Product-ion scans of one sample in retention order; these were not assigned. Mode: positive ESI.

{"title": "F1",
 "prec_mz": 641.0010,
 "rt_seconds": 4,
 "ions": [[396.843, 0.20], [602.021, 1.00]]}

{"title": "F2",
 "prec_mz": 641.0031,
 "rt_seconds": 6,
 "ions": [[327.494, 0.38], [602.017, 1.00], [603.021, 0.49]]}

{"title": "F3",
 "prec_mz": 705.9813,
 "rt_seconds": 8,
 "ions": [[602.026, 0.18], [622.032, 0.09], [644.013, 1.00], [645.015, 0.14], [685.991, 0.05], [705.976, 0.32]]}

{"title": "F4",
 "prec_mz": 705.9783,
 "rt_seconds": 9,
 "ions": [[84.960, 0.04], [518.016, 0.04], [583.017, 0.04], [602.021, 0.20], [603.029, 0.05], [622.033, 0.08], [644.011, 1.00], [645.014, 0.07], [685.981, 0.10], [705.975, 0.33]]}

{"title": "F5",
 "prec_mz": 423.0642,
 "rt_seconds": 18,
 "ions": [[185.041, 0.18], [203.053, 0.38], [204.058, 0.03], [244.080, 0.03], [305.122, 0.02], [365.105, 1.00], [366.109, 0.15], [367.111, 0.03]]}

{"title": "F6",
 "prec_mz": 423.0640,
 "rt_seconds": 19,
 "ions": [[135.003, 0.07], [185.041, 0.27], [203.053, 0.50], [244.118, 0.06], [259.009, 0.13], [262.128, 0.11], [277.021, 0.07], [305.117, 0.06], [365.106, 1.00], [366.108, 0.13]]}

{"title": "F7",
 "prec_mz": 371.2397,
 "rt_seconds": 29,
 "ions": [[118.086, 0.50], [125.073, 0.03], [129.102, 0.03], [167.118, 0.04], [194.129, 0.06], [195.113, 0.71], [196.116, 0.10], [237.132, 0.08], [254.161, 1.00], [255.164, 0.16]]}

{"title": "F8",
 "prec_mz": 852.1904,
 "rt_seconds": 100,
 "ions": [[72.080, 0.10], [135.001, 0.10], [185.161, 0.04], [229.068, 0.03], [231.171, 1.00], [232.173, 0.12], [622.029, 0.85], [623.029, 0.09], [644.009, 0.05]]}

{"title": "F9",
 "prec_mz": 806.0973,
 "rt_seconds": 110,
 "ions": [[135.001, 0.04], [185.041, 0.03], [185.078, 0.67], [186.082, 0.07], [607.302, 0.02], [644.012, 1.00], [645.017, 0.17], [646.017, 0.04]]}

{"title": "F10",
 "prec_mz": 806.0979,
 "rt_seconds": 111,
 "ions": [[135.001, 0.06], [185.043, 0.03], [185.079, 0.96], [186.081, 0.16], [622.018, 0.03], [644.011, 1.00], [645.015, 0.19]]}

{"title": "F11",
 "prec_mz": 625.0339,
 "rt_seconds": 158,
 "ions": [[393.970, 0.02], [475.994, 0.02], [477.989, 0.04], [540.006, 0.11], [558.017, 0.04], [622.029, 1.00], [623.032, 0.17]]}

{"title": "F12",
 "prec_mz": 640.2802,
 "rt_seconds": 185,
 "ions": [[478.226, 0.08], [480.229, 0.12], [508.224, 0.06], [550.246, 0.07], [551.267, 0.13], [553.270, 0.08], [602.023, 0.08], [623.259, 0.34], [624.252, 0.09], [640.280, 1.00]]}

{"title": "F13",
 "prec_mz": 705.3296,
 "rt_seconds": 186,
 "ions": [[226.120, 0.22], [251.138, 0.08], [269.146, 0.07], [276.120, 0.07], [279.135, 0.07], [373.173, 1.00], [374.176, 0.20], [621.284, 0.11], [644.013, 0.15], [651.296, 0.08]]}

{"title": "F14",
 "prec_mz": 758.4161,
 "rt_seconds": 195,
 "ions": [[135.004, 0.04], [140.068, 0.21], [175.118, 0.04], [228.135, 0.03], [244.093, 0.08], [358.138, 0.07], [471.229, 0.07], [515.326, 0.04], [622.024, 0.04], [758.415, 1.00]]}

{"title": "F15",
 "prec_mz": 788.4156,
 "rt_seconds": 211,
 "ions": [[241.129, 0.04], [269.127, 0.02], [528.280, 0.02], [657.317, 0.02], [658.314, 0.02], [675.330, 0.07], [676.334, 0.02], [771.386, 0.06], [772.397, 0.02], [788.414, 1.00]]}

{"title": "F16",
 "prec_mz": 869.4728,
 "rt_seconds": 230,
 "ions": [[226.119, 0.59], [355.161, 0.89], [454.230, 0.77], [525.266, 0.36], [567.314, 0.32], [624.335, 0.71], [699.366, 1.00], [700.371, 0.39], [737.419, 0.45], [869.473, 0.81]]}

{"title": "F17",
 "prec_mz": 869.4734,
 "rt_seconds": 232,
 "ions": [[226.118, 0.60], [355.162, 1.00], [454.230, 0.75], [525.266, 0.31], [567.314, 0.29], [624.336, 0.63], [699.368, 0.87], [700.371, 0.34], [737.419, 0.40], [869.472, 0.74]]}

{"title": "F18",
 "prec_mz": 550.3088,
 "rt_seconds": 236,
 "ions": [[86.096, 0.18], [175.119, 0.17], [199.180, 0.15], [201.122, 0.15], [229.155, 0.36], [253.166, 0.12], [305.162, 0.24], [326.208, 0.39], [401.285, 0.51], [548.354, 1.00]]}

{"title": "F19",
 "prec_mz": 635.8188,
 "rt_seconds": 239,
 "ions": [[86.098, 0.23], [110.072, 0.18], [159.091, 0.20], [263.140, 1.00], [264.143, 0.18], [315.145, 0.20], [554.794, 0.21], [608.802, 0.23], [609.307, 0.17], [626.813, 0.17]]}

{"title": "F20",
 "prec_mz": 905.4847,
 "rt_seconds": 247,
 "ions": [[244.093, 0.02], [358.136, 0.03], [443.226, 0.01], [471.221, 0.02], [662.399, 0.02], [740.406, 0.01], [758.415, 0.04], [759.419, 0.01], [888.460, 0.01], [905.484, 1.00]]}

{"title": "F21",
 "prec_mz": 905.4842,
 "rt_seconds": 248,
 "ions": [[244.092, 0.03], [305.161, 0.01], [358.136, 0.03], [471.222, 0.03], [662.397, 0.02], [758.418, 0.04], [759.416, 0.02], [791.440, 0.01], [888.459, 0.02], [905.484, 1.00]]}

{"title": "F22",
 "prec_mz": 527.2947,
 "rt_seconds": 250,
 "ions": [[70.066, 0.11], [86.096, 0.13], [194.117, 0.11], [229.154, 1.00], [230.140, 0.25], [261.160, 0.11], [291.170, 0.16], [326.207, 0.69], [327.210, 0.15], [340.162, 0.14]]}

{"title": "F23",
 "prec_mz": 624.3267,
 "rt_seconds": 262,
 "ions": [[120.081, 0.02], [393.971, 0.02], [455.987, 0.02], [475.994, 0.02], [477.989, 0.04], [540.006, 0.11], [558.016, 0.03], [622.029, 1.00]]}

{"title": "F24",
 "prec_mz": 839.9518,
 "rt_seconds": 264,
 "ions": [[136.075, 0.25], [147.077, 0.13], [185.165, 0.24], [213.160, 0.30], [217.133, 0.22], [244.129, 1.00], [245.129, 0.25], [360.191, 0.11], [652.341, 0.14], [652.844, 0.09]]}

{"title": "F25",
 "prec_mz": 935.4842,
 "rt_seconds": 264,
 "ions": [[339.168, 0.01], [447.189, 0.01], [770.400, 0.01], [788.415, 0.03], [789.413, 0.01], [845.451, 0.01], [846.455, 0.01], [917.472, 0.03], [918.471, 0.01], [935.483, 1.00]]}

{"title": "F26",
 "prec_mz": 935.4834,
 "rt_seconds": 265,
 "ions": [[447.188, 0.01], [770.402, 0.01], [773.433, 0.01], [788.415, 0.02], [789.419, 0.01], [845.451, 0.01], [846.451, 0.01], [917.473, 0.02], [918.476, 0.01], [935.483, 1.00]]}

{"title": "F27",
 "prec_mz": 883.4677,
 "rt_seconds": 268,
 "ions": [[147.076, 0.12], [173.128, 0.21], [201.123, 0.69], [217.135, 0.11], [244.129, 1.00], [245.129, 0.24], [300.191, 0.50], [652.341, 0.09], [652.842, 0.11], [883.465, 0.12]]}

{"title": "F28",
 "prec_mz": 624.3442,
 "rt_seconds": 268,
 "ions": [[86.097, 0.09], [183.113, 0.14], [201.123, 0.40], [228.134, 0.06], [229.119, 0.12], [244.093, 0.07], [322.188, 0.07], [435.271, 0.05], [540.006, 0.12], [622.029, 1.00]]}

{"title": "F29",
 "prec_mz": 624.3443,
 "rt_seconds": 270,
 "ions": [[201.123, 0.04], [393.970, 0.02], [475.995, 0.02], [477.990, 0.04], [540.006, 0.10], [558.017, 0.03], [622.029, 1.00]]}

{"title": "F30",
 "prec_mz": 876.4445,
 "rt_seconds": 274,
 "ions": [[135.003, 0.11], [200.101, 0.12], [201.125, 0.07], [213.085, 0.07], [230.114, 1.00], [231.113, 0.10], [337.223, 0.17], [365.218, 0.09], [594.325, 0.15], [860.431, 0.16]]}

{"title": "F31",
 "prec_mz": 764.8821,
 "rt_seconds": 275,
 "ions": [[120.080, 0.48], [169.097, 0.28], [217.134, 0.53], [219.149, 0.93], [227.102, 0.29], [230.113, 1.00], [245.127, 0.45], [247.144, 0.77], [248.147, 0.22], [318.181, 0.24]]}

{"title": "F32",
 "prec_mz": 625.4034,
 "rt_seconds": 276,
 "ions": [[393.970, 0.03], [455.988, 0.02], [475.993, 0.03], [477.989, 0.05], [512.319, 0.02], [540.006, 0.12], [558.017, 0.04], [622.029, 1.00], [623.032, 0.26], [625.402, 0.09]]}

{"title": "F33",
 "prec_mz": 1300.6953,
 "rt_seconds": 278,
 "ions": [[300.192, 0.09], [337.224, 0.11], [365.218, 0.23], [594.325, 1.00], [595.328, 0.32], [609.341, 0.12], [838.447, 0.33], [839.448, 0.16], [1071.586, 0.11], [1300.693, 0.90]]}

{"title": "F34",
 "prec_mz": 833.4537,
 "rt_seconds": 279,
 "ions": [[136.077, 0.06], [286.105, 0.11], [292.131, 0.05], [371.194, 0.05], [399.189, 0.09], [473.277, 0.17], [474.279, 0.08], [662.399, 0.05], [686.382, 0.08], [833.451, 1.00]]}

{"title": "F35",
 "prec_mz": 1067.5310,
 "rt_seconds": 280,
 "ions": [[279.133, 0.25], [326.171, 0.30], [491.250, 1.00], [492.254, 0.27], [493.245, 0.29], [523.255, 0.29], [570.292, 0.22], [735.370, 0.79], [736.373, 0.37], [1013.494, 0.27]]}

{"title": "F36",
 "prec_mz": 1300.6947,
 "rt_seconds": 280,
 "ions": [[230.113, 0.08], [337.223, 0.08], [365.220, 0.20], [594.323, 1.00], [595.328, 0.34], [609.340, 0.11], [838.446, 0.29], [839.450, 0.15], [1071.592, 0.12], [1300.696, 0.75]]}

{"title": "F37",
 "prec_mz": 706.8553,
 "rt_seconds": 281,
 "ions": [[86.096, 0.06], [624.318, 0.10], [624.817, 0.10], [633.321, 0.21], [633.823, 0.14], [634.323, 0.06], [661.839, 0.07], [697.848, 0.15], [698.352, 0.16], [706.854, 1.00]]}

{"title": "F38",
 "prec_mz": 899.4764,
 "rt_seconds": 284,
 "ions": [[227.102, 0.34], [230.114, 0.47], [265.120, 0.39], [296.197, 0.48], [326.172, 0.33], [491.217, 1.00], [583.324, 0.52], [707.406, 0.45], [725.418, 0.91], [726.422, 0.36]]}

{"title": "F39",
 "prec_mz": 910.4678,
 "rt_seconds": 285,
 "ions": [[197.130, 0.40], [230.113, 1.00], [296.197, 0.50], [326.207, 0.32], [331.161, 0.60], [395.266, 0.30], [491.217, 0.44], [626.354, 0.30], [725.416, 0.39], [910.463, 0.41]]}

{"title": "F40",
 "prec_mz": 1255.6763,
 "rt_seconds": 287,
 "ions": [[455.266, 0.18], [475.223, 0.16], [583.322, 0.48], [584.328, 0.16], [781.461, 0.66], [782.465, 0.27], [1057.543, 1.00], [1058.543, 0.64], [1059.538, 0.20], [1255.679, 0.90]]}

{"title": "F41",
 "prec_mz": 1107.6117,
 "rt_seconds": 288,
 "ions": [[229.154, 0.15], [326.207, 1.00], [327.211, 0.16], [328.211, 0.03], [340.160, 0.03], [453.245, 0.04], [944.511, 0.03], [945.010, 0.03], [945.510, 0.03], [1107.608, 0.10]]}

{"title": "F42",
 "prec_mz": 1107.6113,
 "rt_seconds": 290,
 "ions": [[213.159, 0.03], [229.155, 0.16], [326.207, 1.00], [327.210, 0.17], [340.161, 0.03], [944.510, 0.04], [945.014, 0.05], [1104.642, 0.26], [1105.645, 0.18], [1107.613, 0.08]]}

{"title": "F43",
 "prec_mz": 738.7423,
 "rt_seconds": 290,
 "ions": [[136.075, 0.16], [185.164, 0.16], [213.160, 0.22], [217.135, 0.11], [226.120, 0.08], [229.154, 0.59], [326.208, 1.00], [327.211, 0.22], [340.161, 0.26], [453.245, 0.08]]}

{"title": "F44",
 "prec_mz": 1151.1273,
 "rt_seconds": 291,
 "ions": [[201.122, 0.05], [229.155, 0.13], [300.191, 0.08], [326.207, 1.00], [327.210, 0.16], [340.161, 0.03], [453.245, 0.04], [463.254, 0.03], [988.525, 0.03], [1151.127, 0.11]]}

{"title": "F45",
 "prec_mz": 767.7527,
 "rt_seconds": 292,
 "ions": [[199.143, 0.11], [201.124, 0.20], [217.135, 0.08], [229.155, 0.29], [300.193, 0.18], [326.207, 0.66], [327.211, 0.12], [376.223, 0.12], [473.277, 1.00], [474.277, 0.22]]}

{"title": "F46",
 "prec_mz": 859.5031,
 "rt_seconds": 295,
 "ions": [[169.134, 0.85], [197.128, 0.65], [230.114, 0.71], [231.170, 0.47], [240.099, 0.49], [258.108, 1.00], [437.204, 0.48], [730.952, 0.41], [850.995, 0.61], [859.502, 0.77]]}

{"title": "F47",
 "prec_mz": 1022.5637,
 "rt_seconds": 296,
 "ions": [[370.140, 0.44], [382.139, 0.34], [400.150, 0.52], [441.307, 0.56], [499.182, 0.65], [511.183, 0.33], [529.192, 0.84], [995.045, 0.83], [995.546, 1.00], [996.049, 0.65]]}

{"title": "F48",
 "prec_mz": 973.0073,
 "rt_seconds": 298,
 "ions": [[227.103, 0.58], [326.171, 0.44], [473.278, 0.28], [474.280, 0.20], [475.222, 1.00], [476.225, 0.24], [583.324, 0.69], [584.325, 0.24], [833.440, 0.27], [869.462, 0.26]]}

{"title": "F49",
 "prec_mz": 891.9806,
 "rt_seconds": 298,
 "ions": [[227.102, 0.77], [230.114, 0.45], [296.197, 0.45], [326.171, 0.49], [475.222, 0.88], [583.325, 0.86], [626.351, 0.36], [707.409, 0.53], [725.419, 1.00], [726.423, 0.41]]}

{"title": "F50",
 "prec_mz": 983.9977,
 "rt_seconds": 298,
 "ions": [[227.106, 0.48], [296.199, 0.44], [338.131, 0.45], [409.171, 0.40], [439.183, 0.58], [475.222, 1.00], [956.481, 0.50], [956.989, 0.41], [974.489, 0.36], [975.498, 0.37]]}

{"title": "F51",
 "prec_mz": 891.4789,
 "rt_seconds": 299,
 "ions": [[227.103, 0.90], [230.114, 0.54], [296.197, 0.48], [326.171, 0.55], [331.162, 0.38], [475.223, 0.88], [583.323, 0.94], [707.409, 0.50], [725.420, 1.00], [726.422, 0.36]]}

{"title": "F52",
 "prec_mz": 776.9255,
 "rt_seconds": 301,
 "ions": [[199.107, 0.46], [200.140, 0.25], [227.103, 1.00], [249.126, 0.34], [298.177, 0.54], [326.171, 0.69], [397.245, 0.56], [475.222, 0.66], [496.313, 0.70], [583.324, 0.78]]}

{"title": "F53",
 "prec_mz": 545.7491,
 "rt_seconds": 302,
 "ions": [[120.080, 0.44], [358.161, 0.31], [399.679, 1.00], [400.179, 0.65], [413.676, 0.34], [422.682, 0.32], [423.176, 0.16], [472.214, 0.37], [472.717, 0.21], [545.751, 0.43]]}

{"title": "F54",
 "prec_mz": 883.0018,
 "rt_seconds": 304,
 "ions": [[227.102, 0.97], [230.113, 0.43], [296.197, 0.54], [326.170, 0.54], [457.268, 0.98], [583.323, 0.88], [584.325, 0.38], [707.404, 0.44], [725.417, 1.00], [726.420, 0.39]]}

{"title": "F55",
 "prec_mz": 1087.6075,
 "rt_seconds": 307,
 "ions": [[229.154, 0.18], [326.207, 1.00], [327.212, 0.17], [340.163, 0.06], [453.249, 0.05], [609.332, 0.04], [620.340, 0.03], [778.448, 0.03], [924.514, 0.03], [984.553, 0.03]]}

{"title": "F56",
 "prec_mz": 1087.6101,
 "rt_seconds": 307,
 "ions": [[226.119, 0.04], [229.155, 0.18], [230.158, 0.05], [326.208, 1.00], [327.211, 0.25], [337.222, 0.03], [340.158, 0.07], [453.247, 0.05], [620.343, 0.04], [984.552, 0.03]]}

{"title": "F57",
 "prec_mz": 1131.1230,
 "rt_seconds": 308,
 "ions": [[229.156, 0.19], [296.195, 0.05], [300.191, 0.07], [326.208, 1.00], [327.209, 0.17], [340.161, 0.07], [453.243, 0.06], [491.217, 0.14], [583.332, 0.05], [1073.542, 0.09]]}

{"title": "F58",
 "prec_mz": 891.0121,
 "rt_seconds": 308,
 "ions": [[197.129, 0.05], [268.225, 0.06], [279.170, 0.05], [342.182, 0.07], [376.222, 0.10], [473.276, 1.00], [474.279, 0.28], [475.280, 0.05], [572.344, 0.06], [859.452, 0.09]]}

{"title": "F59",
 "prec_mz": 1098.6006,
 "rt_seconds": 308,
 "ions": [[135.003, 0.08], [229.156, 0.12], [326.170, 0.09], [326.207, 1.00], [327.209, 0.23], [341.166, 0.09], [638.354, 0.10], [910.477, 0.09], [992.023, 0.12], [1098.603, 0.13]]}

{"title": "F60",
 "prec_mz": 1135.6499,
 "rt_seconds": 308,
 "ions": [[201.122, 0.08], [226.123, 0.11], [229.156, 0.23], [230.158, 0.09], [300.189, 0.11], [326.208, 1.00], [327.212, 0.29], [340.164, 0.10], [453.252, 0.10], [1095.512, 0.13]]}

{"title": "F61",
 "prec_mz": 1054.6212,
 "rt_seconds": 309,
 "ions": [[136.075, 0.41], [199.181, 0.33], [211.145, 0.27], [227.176, 0.54], [258.108, 0.28], [292.130, 0.63], [421.171, 0.46], [441.308, 0.43], [647.340, 0.82], [1054.620, 1.00]]}

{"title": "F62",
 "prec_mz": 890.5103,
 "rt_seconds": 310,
 "ions": [[217.133, 0.05], [245.129, 0.04], [376.224, 0.10], [473.276, 1.00], [474.277, 0.28], [475.287, 0.05], [572.348, 0.05], [859.449, 0.05], [888.490, 0.04], [888.987, 0.04]]}

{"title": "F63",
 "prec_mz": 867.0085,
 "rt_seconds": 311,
 "ions": [[245.127, 0.05], [342.181, 0.07], [376.224, 0.13], [473.276, 1.00], [474.279, 0.32], [475.281, 0.07], [572.341, 0.05], [638.353, 0.08], [862.983, 0.06], [863.486, 0.05]]}

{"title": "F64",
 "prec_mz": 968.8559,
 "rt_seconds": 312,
 "ions": [[201.124, 0.34], [227.103, 0.78], [249.127, 0.32], [326.169, 0.53], [340.163, 0.35], [453.245, 0.52], [475.223, 1.00], [583.327, 0.96], [584.324, 0.33], [638.351, 0.49]]}

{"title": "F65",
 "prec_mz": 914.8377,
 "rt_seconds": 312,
 "ions": [[227.103, 1.00], [249.126, 0.35], [326.171, 0.57], [340.161, 0.52], [453.246, 0.52], [455.264, 0.40], [475.222, 0.97], [583.324, 0.92], [638.350, 0.35], [653.362, 0.73]]}

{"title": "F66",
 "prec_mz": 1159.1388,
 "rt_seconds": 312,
 "ions": [[227.103, 0.41], [326.172, 0.41], [475.222, 1.00], [476.224, 0.22], [583.323, 0.38], [638.351, 0.11], [1032.616, 0.14], [1057.540, 0.61], [1058.543, 0.35], [1059.543, 0.14]]}

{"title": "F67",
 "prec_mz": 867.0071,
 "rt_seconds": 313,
 "ions": [[245.127, 0.07], [279.170, 0.06], [342.182, 0.06], [360.194, 0.04], [376.223, 0.14], [473.276, 1.00], [474.279, 0.30], [475.283, 0.06], [572.342, 0.04], [638.349, 0.07]]}

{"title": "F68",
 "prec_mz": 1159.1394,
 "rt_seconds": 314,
 "ions": [[227.103, 0.40], [326.171, 0.39], [455.267, 0.17], [475.222, 1.00], [476.223, 0.23], [583.324, 0.46], [584.327, 0.15], [1032.612, 0.16], [1057.541, 0.63], [1058.542, 0.35]]}

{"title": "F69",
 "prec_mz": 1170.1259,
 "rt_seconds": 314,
 "ions": [[227.103, 0.39], [326.172, 0.35], [475.222, 1.00], [638.355, 0.28], [1056.062, 0.81], [1056.566, 0.87], [1057.066, 0.55], [1057.559, 0.42], [1079.534, 0.29], [1170.128, 0.44]]}

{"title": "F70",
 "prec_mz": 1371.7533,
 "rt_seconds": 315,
 "ions": [[227.103, 0.37], [326.174, 0.34], [475.221, 1.00], [476.227, 0.30], [583.323, 0.40], [635.354, 0.19], [653.361, 0.60], [654.362, 0.20], [1057.540, 0.95], [1058.545, 0.49]]}

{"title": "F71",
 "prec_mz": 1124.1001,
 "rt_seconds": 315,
 "ions": [[197.128, 0.33], [227.103, 0.84], [296.196, 0.35], [326.172, 0.67], [455.264, 0.40], [475.222, 1.00], [583.325, 0.99], [584.325, 0.39], [638.351, 0.50], [1057.541, 0.40]]}

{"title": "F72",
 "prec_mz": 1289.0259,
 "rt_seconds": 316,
 "ions": [[227.103, 0.40], [326.172, 0.46], [455.268, 0.14], [475.222, 1.00], [476.226, 0.22], [583.325, 0.56], [584.328, 0.18], [888.472, 0.12], [1057.539, 0.25], [1058.541, 0.16]]}

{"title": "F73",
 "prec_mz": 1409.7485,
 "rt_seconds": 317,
 "ions": [[227.103, 0.49], [245.114, 0.20], [326.170, 0.33], [475.222, 1.00], [476.225, 0.22], [583.325, 0.60], [584.328, 0.21], [1032.613, 0.20], [1057.540, 0.45], [1058.537, 0.27]]}

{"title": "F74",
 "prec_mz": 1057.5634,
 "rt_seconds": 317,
 "ions": [[197.129, 0.33], [227.102, 0.62], [245.115, 0.34], [326.170, 0.37], [340.161, 0.29], [455.268, 0.35], [475.223, 1.00], [583.325, 0.95], [584.326, 0.39], [638.351, 0.42]]}

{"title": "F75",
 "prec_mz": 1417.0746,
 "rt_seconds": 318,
 "ions": [[227.103, 0.36], [245.112, 0.47], [326.173, 0.41], [475.223, 1.00], [476.225, 0.23], [583.323, 0.38], [1056.058, 0.32], [1056.567, 0.26], [1057.541, 0.27], [1058.543, 0.24]]}

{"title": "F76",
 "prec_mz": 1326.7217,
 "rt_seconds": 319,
 "ions": [[227.103, 0.42], [326.170, 0.33], [455.265, 0.13], [475.222, 1.00], [476.225, 0.23], [583.323, 0.48], [584.326, 0.17], [1032.605, 0.12], [1057.540, 0.29], [1058.542, 0.15]]}

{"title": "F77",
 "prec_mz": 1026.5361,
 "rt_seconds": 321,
 "ions": [[173.128, 0.45], [197.128, 0.14], [201.123, 1.00], [227.104, 0.15], [245.126, 0.14], [300.191, 0.85], [340.159, 0.20], [463.254, 0.16], [475.219, 0.23], [583.323, 0.14]]}

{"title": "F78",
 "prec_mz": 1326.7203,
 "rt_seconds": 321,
 "ions": [[227.102, 0.58], [326.171, 0.47], [475.222, 1.00], [491.222, 0.57], [583.324, 0.57], [638.347, 0.20], [1057.544, 0.33], [1064.567, 0.25], [1065.060, 0.24], [1073.530, 0.24]]}

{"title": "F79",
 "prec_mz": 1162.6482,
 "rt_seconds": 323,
 "ions": [[136.075, 0.41], [169.134, 0.43], [197.128, 0.65], [227.102, 0.49], [231.171, 0.47], [326.171, 0.42], [441.307, 0.57], [475.223, 1.00], [583.321, 0.40], [1151.689, 0.46]]}

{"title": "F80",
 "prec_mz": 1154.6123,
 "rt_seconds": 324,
 "ions": [[227.102, 0.49], [326.170, 0.57], [365.216, 0.26], [455.266, 0.26], [475.222, 1.00], [583.326, 0.80], [584.326, 0.33], [638.350, 0.26], [836.414, 0.33], [1057.542, 0.29]]}

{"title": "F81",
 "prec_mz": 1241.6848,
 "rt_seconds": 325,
 "ions": [[441.306, 1.00], [649.324, 0.54], [730.952, 0.64], [864.447, 0.61], [864.952, 0.57], [920.992, 0.55], [1131.578, 0.74], [1151.697, 0.88], [1152.701, 0.52], [1241.686, 0.63]]}

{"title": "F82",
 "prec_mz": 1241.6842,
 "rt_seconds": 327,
 "ions": [[211.145, 0.43], [231.170, 0.44], [233.129, 0.42], [441.307, 1.00], [807.910, 0.45], [864.450, 0.62], [1131.569, 0.51], [1132.079, 0.41], [1151.697, 0.70], [1152.702, 0.45]]}

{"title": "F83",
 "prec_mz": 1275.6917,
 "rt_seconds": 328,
 "ions": [[227.102, 0.36], [326.170, 0.30], [455.262, 0.18], [475.223, 1.00], [583.325, 0.49], [584.327, 0.23], [638.355, 0.28], [1032.605, 0.21], [1057.544, 0.36], [1058.546, 0.28]]}

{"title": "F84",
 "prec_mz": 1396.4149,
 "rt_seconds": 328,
 "ions": [[227.103, 0.36], [326.171, 0.33], [475.222, 1.00], [476.226, 0.24], [583.324, 0.58], [584.327, 0.16], [638.349, 0.17], [1032.609, 0.25], [1057.538, 0.49], [1058.545, 0.30]]}

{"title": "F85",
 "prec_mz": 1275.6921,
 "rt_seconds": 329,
 "ions": [[227.103, 0.32], [326.171, 0.37], [475.221, 1.00], [476.224, 0.32], [583.324, 0.66], [584.324, 0.22], [638.348, 0.29], [1032.604, 0.18], [1057.535, 0.38], [1058.537, 0.28]]}

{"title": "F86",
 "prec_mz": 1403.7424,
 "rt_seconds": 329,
 "ions": [[227.102, 0.37], [326.170, 0.25], [453.245, 0.15], [475.222, 1.00], [476.224, 0.25], [583.320, 0.25], [1056.072, 0.18], [1056.568, 0.23], [1057.065, 0.17], [1057.540, 0.28]]}

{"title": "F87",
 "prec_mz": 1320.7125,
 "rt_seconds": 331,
 "ions": [[227.103, 0.31], [326.172, 0.34], [340.162, 0.15], [475.222, 1.00], [476.225, 0.27], [583.325, 0.29], [1056.064, 0.23], [1056.564, 0.28], [1057.544, 0.28], [1058.543, 0.18]]}

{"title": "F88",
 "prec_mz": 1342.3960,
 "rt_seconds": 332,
 "ions": [[227.103, 0.46], [326.171, 0.37], [475.222, 1.00], [476.225, 0.25], [583.324, 0.64], [584.327, 0.22], [638.350, 0.26], [1032.613, 0.23], [1057.539, 0.43], [1058.541, 0.26]]}

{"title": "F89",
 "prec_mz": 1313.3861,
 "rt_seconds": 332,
 "ions": [[227.103, 0.42], [326.171, 0.38], [475.223, 1.00], [476.225, 0.24], [583.324, 0.63], [584.326, 0.26], [638.352, 0.27], [1032.612, 0.29], [1057.536, 0.43], [1058.545, 0.23]]}

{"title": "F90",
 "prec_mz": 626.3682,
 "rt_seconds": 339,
 "ions": [[331.952, 0.02], [393.972, 0.02], [477.991, 0.03], [478.992, 0.05], [540.006, 0.04], [541.009, 0.11], [559.024, 0.04], [622.029, 0.06], [623.032, 1.00], [624.034, 0.27]]}

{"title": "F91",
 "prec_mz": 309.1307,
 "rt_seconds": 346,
 "ions": [[183.067, 0.05], [201.082, 0.06], [219.093, 0.13], [237.101, 0.19], [309.130, 1.00]]}

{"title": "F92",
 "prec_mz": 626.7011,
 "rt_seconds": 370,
 "ions": [[331.958, 0.04], [393.975, 0.04], [477.989, 0.05], [478.995, 0.05], [541.008, 0.15], [542.012, 0.09], [622.031, 0.05], [623.031, 1.00], [624.033, 0.95], [625.035, 0.11]]}

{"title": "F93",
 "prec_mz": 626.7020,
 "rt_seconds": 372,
 "ions": [[394.977, 0.05], [478.985, 0.06], [540.005, 0.05], [541.007, 0.14], [542.010, 0.06], [559.025, 0.05], [622.024, 0.06], [623.031, 1.00], [624.034, 0.95], [625.036, 0.13]]}

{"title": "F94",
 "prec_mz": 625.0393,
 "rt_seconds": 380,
 "ions": [[393.971, 0.02], [455.988, 0.02], [475.993, 0.03], [477.990, 0.04], [540.007, 0.11], [558.017, 0.04], [622.029, 1.00], [623.032, 0.17]]}

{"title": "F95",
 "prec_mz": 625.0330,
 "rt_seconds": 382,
 "ions": [[393.971, 0.02], [475.993, 0.02], [477.989, 0.04], [540.006, 0.11], [558.016, 0.04], [622.029, 1.00], [623.032, 0.17]]}

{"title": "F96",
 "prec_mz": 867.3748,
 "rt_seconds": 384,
 "ions": [[437.195, 0.05], [453.167, 1.00], [454.169, 0.26], [455.170, 0.10], [456.168, 0.04]]}

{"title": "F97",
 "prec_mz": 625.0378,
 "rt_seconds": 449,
 "ions": [[393.972, 0.03], [455.987, 0.02], [475.995, 0.03], [477.990, 0.04], [540.006, 0.11], [558.016, 0.04], [622.029, 1.00], [623.032, 0.17]]}

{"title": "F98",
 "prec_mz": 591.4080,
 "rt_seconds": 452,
 "ions": [[591.336, 0.03], [591.406, 1.00]]}

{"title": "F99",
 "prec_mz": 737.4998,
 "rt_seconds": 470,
 "ions": [[184.073, 0.05], [737.501, 1.00]]}

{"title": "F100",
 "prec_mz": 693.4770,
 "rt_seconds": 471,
 "ions": [[135.001, 0.03], [184.070, 0.03], [693.478, 1.00]]}

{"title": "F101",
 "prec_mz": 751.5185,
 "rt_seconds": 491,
 "ions": [[135.004, 0.04], [751.517, 1.00]]}

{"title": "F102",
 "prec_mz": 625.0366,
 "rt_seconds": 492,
 "ions": [[393.971, 0.03], [455.989, 0.02], [475.994, 0.03], [477.990, 0.05], [540.006, 0.12], [558.017, 0.04], [622.029, 1.00], [623.032, 0.17]]}

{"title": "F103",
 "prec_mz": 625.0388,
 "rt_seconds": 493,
 "ions": [[393.971, 0.02], [455.987, 0.02], [475.994, 0.03], [477.989, 0.04], [540.006, 0.12], [558.017, 0.04], [622.029, 1.00], [623.032, 0.18]]}

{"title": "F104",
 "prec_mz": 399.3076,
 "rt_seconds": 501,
 "ions": [[115.961, 0.05], [133.973, 0.07], [311.295, 0.30], [312.297, 0.05], [399.307, 1.00]]}

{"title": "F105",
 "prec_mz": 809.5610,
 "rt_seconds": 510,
 "ions": [[135.003, 0.05], [184.076, 0.07], [809.560, 1.00]]}

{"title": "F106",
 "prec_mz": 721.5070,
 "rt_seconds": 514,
 "ions": [[135.003, 0.05], [184.074, 0.05], [721.506, 1.00]]}

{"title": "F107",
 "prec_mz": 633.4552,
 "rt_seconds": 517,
 "ions": [[140.069, 0.02], [633.454, 1.00]]}

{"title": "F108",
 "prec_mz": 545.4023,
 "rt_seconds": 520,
 "ions": [[135.001, 0.03], [200.950, 0.02], [545.404, 1.00]]}

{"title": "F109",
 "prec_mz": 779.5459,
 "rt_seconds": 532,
 "ions": [[184.072, 0.05], [270.980, 0.05], [779.549, 1.00]]}

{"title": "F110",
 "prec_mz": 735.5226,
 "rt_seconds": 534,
 "ions": [[135.002, 0.04], [735.524, 1.00]]}

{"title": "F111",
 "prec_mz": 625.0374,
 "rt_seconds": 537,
 "ions": [[393.970, 0.03], [455.987, 0.02], [475.993, 0.02], [477.989, 0.04], [540.006, 0.12], [558.017, 0.04], [622.029, 1.00], [623.031, 0.17]]}

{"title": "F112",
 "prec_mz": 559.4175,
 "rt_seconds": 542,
 "ions": [[128.952, 0.09], [158.963, 0.05], [301.214, 0.05], [559.417, 1.00]]}

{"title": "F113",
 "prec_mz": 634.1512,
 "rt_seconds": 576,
 "ions": [[123.040, 0.11], [197.078, 0.17], [283.265, 0.20], [631.505, 0.09], [634.152, 1.00]]}

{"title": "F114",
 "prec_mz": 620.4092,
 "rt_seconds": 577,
 "ions": [[331.954, 0.12], [393.971, 0.21], [413.976, 0.14], [415.972, 0.16], [455.988, 0.17], [475.993, 0.23], [477.988, 0.38], [540.006, 1.00], [541.010, 0.11], [558.016, 0.33]]}

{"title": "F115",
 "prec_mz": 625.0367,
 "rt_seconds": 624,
 "ions": [[393.971, 0.02], [455.988, 0.02], [475.993, 0.02], [477.989, 0.04], [540.006, 0.11], [558.017, 0.04], [622.029, 1.00], [623.032, 0.17]]}

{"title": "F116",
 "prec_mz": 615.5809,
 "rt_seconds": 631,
 "ions": [[107.968, 0.07], [197.075, 0.08], [253.105, 0.05], [329.160, 0.06], [455.987, 0.05], [477.992, 0.08], [540.004, 0.06], [613.504, 0.05], [613.552, 0.06], [615.584, 1.00]]}

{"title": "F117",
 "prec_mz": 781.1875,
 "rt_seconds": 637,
 "ions": [[285.012, 0.03], [299.059, 0.06], [355.069, 0.07], [356.071, 0.03], [357.067, 0.08], [359.023, 0.03], [360.031, 0.03], [371.102, 0.03], [372.099, 0.03], [781.186, 1.00]]}

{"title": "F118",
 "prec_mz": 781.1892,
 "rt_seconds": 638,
 "ions": [[184.072, 0.07], [223.060, 0.06], [286.010, 0.04], [301.062, 0.03], [355.075, 0.05], [356.066, 0.04], [357.068, 0.10], [371.098, 0.05], [373.099, 0.05], [781.189, 1.00]]}

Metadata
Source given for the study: food metagenome
MS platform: maXis
Preparation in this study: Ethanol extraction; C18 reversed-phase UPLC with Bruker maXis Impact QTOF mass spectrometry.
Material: food
Extract: ethanol
Method: C18 RP-UPLC, Bruker maXis Impact QTOF
Project: ONR - Human Diet - QTOF
